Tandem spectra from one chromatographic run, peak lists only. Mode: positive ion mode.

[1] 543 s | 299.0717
strong	153.0178,207.0315
weak	79.0182,85.0257,97.0278,111.8442,112.0463,119.0087,125.0187,129.0526,154.0359,179.0352,208.0290,263.1389

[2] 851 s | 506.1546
strong	85.0263,315.1026,343.0961,344.0994,345.0993
weak	273.0919,300.0812,301.8530,308.8362,342.8907

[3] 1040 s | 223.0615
strong	45.0146,67.0538,73.0469,119.0528,133.0111,149.0226,163.0256,180.9837,190.9997,192.0040,200.9725,207.0325,208.0349,223.0628

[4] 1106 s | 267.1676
strong	55.9346,57.0123,93.0659,98.9837,99.9748,155.0461
weak	83.0833,108.0867,109.1011,134.1048,168.8721,174.8967,221.9004,249.1303

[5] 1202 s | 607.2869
strong	448.2293,460.2265,461.2363,462.2282,474.2267,493.2719,547.2742,548.2726,549.2780,607.2901
weak	447.2201,449.2366,459.2267,531.2870

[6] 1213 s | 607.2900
strong	460.2271,547.2742,548.2762,549.2748,578.2483,607.2896
weak	263.2753,343.0482,431.1857,434.2001,459.2568,505.2702,575.2814,579.2410

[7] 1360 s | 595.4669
strong	57.0696,69.0463,81.0683,107.0913,108.0845,109.0990,119.0835,129.0967,130.0797,147.0432,179.1803,201.1685,217.1953,369.9398

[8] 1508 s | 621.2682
strong	474.2084,533.2563,534.2575,561.2501,562.2568,593.2805,621.2720
weak	433.1938,446.2091,447.2163,473.2029,475.2058,487.2220,492.2474

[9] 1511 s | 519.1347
strong	73.0471,147.0648,149.0446,223.0653,248.9868,265.0197,281.0526,282.0520,283.0310,283.0467,299.0631,326.9695,415.0304,503.1024

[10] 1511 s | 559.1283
strong	81.0674,138.0960,177.0569,559.1310
weak	113.1044,131.0848,209.0296,281.0504,286.1543,299.0582,429.2970,439.2838,518.0051,536.1588

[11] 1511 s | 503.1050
strong	73.0451,91.0565,147.0640,149.0454,207.0361,212.9678,281.0518,282.0513,299.0636,300.0577,359.0214,415.0366,416.0362,503.1074

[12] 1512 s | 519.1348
strong	73.0465,91.0580,147.0662,149.0438,225.0421,239.0981,265.0202,281.0501,282.0540,283.0493,299.0621,326.9676,344.9746,415.0361

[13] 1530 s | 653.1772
strong	277.7716,492.0907,494.1464,496.1400,520.1277,521.1345,522.1264,523.1402,548.1403,594.1750,595.1794,653.1838
weak	431.0853,507.1363

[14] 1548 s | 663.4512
strong	147.1168,383.1405,439.2032,440.2023,495.2654,496.2681,552.3311,607.4022,663.4568
weak	57.0714,156.9881,249.1491,363.1753,551.3367

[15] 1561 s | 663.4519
strong	57.0694,363.1692,383.1401,439.2048,440.2027,441.2129,495.2662,496.2681,551.3337,607.3867,663.4597
weak	69.0461,552.3296,608.4044

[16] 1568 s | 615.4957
strong	57.0689,71.0557,81.0695,93.0711,95.0846,97.0655,97.1006,107.0857,133.0879,133.1001,137.1319,213.1604,335.2550,615.5028

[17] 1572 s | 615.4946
strong	93.0711,97.0647,97.0990,109.1012,121.1006,123.1154,137.1338,163.1469,173.1313,175.1464,249.1861,337.2708,615.5026
weak	105.0705

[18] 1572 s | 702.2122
strong	73.0464,207.0325,223.0657,225.0436,266.9985,281.0519,282.0517,297.0805,341.0167,355.0698,371.1004,372.1056,429.0880,445.1207

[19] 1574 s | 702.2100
strong	73.0462,207.0324,223.0636,225.0420,266.9985,281.0506,285.0088,299.0627,341.0180,355.0712,371.1007,372.0984,445.1188,446.1197

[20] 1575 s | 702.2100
strong	73.0468,207.0318,223.0636,267.0009,281.0507,282.0543,285.0099,341.0183,355.0686,356.0697,371.0998,372.1020,429.0861,445.1208

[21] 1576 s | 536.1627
strong	73.0472,91.0563,147.0663,148.0641,149.0439,167.0531,281.0514,282.0536,282.2780,299.0616,300.0598,326.9664,503.1058,505.1080

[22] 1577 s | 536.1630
strong	73.0467,91.0566,147.0648,149.0458,167.0560,207.0319,281.0502,282.0511,282.2789,299.0612,324.9892,415.0375,503.1081,505.1012

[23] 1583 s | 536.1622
strong	73.0463,91.0570,147.0650,149.0444,167.0558,221.0839,281.0508,282.0508,282.2789,283.0464,299.0634,326.9674,503.1076,504.1116

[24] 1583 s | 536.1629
strong	73.0462,147.0652,149.0448,167.0552,281.0518,282.0501,282.2772,283.0460,299.0598,415.0362,503.1079,504.1081,505.1017,519.1399

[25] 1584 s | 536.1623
strong	73.0466,147.0648,149.0444,167.0546,265.0200,281.0505,282.0520,282.2777,299.0610,326.9660,415.0393,503.1072,519.1368
weak	300.0624

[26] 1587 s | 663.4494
strong	57.0713,383.1418,439.2059,440.2056,495.2684,496.2716,551.3218,607.3845,663.4503
weak	178.1640,251.0452,497.2691,552.3318,608.3839

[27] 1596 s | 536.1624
strong	73.0464,91.0566,147.0655,149.0442,167.0555,207.0309,281.0501,282.0512,282.2775,299.0623,326.9650,415.0385,503.1067,504.1119

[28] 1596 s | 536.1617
strong	73.0468,91.0568,147.0653,149.0444,167.0556,281.0521,281.2939,282.0505,282.2784,299.0612,301.0598,415.0359,503.1080,519.1422

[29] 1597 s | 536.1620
strong	73.0464,147.0659,149.0441,167.0557,265.0199,281.0516,282.0528,282.2808,299.0623,299.3033,415.0413,503.1047,505.1047,519.1412

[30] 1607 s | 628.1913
strong	73.0468,149.0453,207.0330,223.0633,266.9995,281.0502,285.0089,299.0615,355.0691,356.0715,371.1005,372.1029,373.1001,445.1220

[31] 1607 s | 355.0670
strong	73.0467,74.0473,91.0579,250.9705,260.0277,267.0000,285.0127,355.0706
weak	75.0405,78.9837,87.0255,111.0831,222.0381,256.2094

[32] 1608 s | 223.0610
strong	73.0470,133.0136,151.0228,191.0002,207.0311,208.0333,209.0141
weak	75.0257,115.0043,118.9957,132.0048,155.9793,169.0323,207.1846

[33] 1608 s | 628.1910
strong	73.0466,207.0313,223.0628,225.0410,266.9993,281.0506,285.0091,297.0819,299.0606,355.0699,371.0999,372.1020,373.0978,445.1185

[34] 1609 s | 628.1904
strong	73.0466,207.0310,223.0631,225.0418,266.9991,281.0508,282.0510,285.0088,297.0813,299.0605,355.0689,371.1001,372.1020,445.1204

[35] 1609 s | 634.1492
strong	135.0739,210.0340,268.0016,268.9957,285.0502,357.0633,373.1013,374.1026,375.0966,634.1525
weak	112.0448,224.0648,301.0748,377.0921

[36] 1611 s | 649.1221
strong	46.0645,59.0492,89.0609,113.1068,189.1613,235.0958,246.0464,649.1260
weak	68.0635,182.1156,465.2184,517.3920,605.2648,633.4785

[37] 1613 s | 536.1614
strong	73.0466,147.0658,149.0439,167.0554,266.9974,281.0504,282.0508,282.2817,283.0493,283.2827,299.0608,299.3057,326.9675,503.1072

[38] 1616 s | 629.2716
strong	371.1038,629.2738
weak	91.0563,149.0441,207.0289,223.0627,225.0452,268.0023,281.0534,297.0839,299.0607,301.0551,355.0699,372.0943

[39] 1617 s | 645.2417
strong	89.0595,645.2469
weak	71.0839,125.0975,129.0534,135.1230,172.1129,220.1606,259.2088,343.1153,355.1799,455.3395,627.5337,629.0394

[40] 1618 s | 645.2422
strong	89.0595,99.0792,113.1067,122.0784,133.0876,167.0698,643.5178,645.2469
weak	94.0716,159.1400,164.1147,459.2809,583.4194

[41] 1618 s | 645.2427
strong	284.8697,459.2761,645.2493
weak	67.0542,73.0258,73.0599,74.0303,89.0600,119.0597,123.1124,149.0615,235.1638,642.5365

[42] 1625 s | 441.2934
strong	239.1527,338.7790,423.3599,441.2980
weak	138.0216,141.0815,159.9250,184.1177,227.1990,315.1827,316.1621,401.9955,425.2272,425.3189

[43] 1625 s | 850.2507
strong	73.0463,147.0636,223.0648,224.0619,281.0490,282.0525,299.0633,341.0201,355.0702,356.0693,357.0634,371.0990,372.1004,445.1216

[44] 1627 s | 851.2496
strong	223.0639,224.0625,281.0536,297.0784,341.0185,342.0210,355.0681,356.0692,357.0674,371.1006,372.0986,445.1179,447.1237,503.1181

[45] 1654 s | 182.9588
strong	56.9435,67.9344,72.9368,97.9683,113.9627,115.9795,117.9448,117.9818,131.8928,131.9742,132.9563,133.9934,159.8792,159.9691

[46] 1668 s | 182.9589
strong	56.9424,68.9330,72.9370,73.9434,96.9713,97.9677,113.9630,128.0616,131.9742,136.9871,141.9599,146.9830,151.9952,160.9745

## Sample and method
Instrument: Bruker Daltonics maXis series
Method: diluted 1:10 injection, positive mode
Run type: pooled QC
Title: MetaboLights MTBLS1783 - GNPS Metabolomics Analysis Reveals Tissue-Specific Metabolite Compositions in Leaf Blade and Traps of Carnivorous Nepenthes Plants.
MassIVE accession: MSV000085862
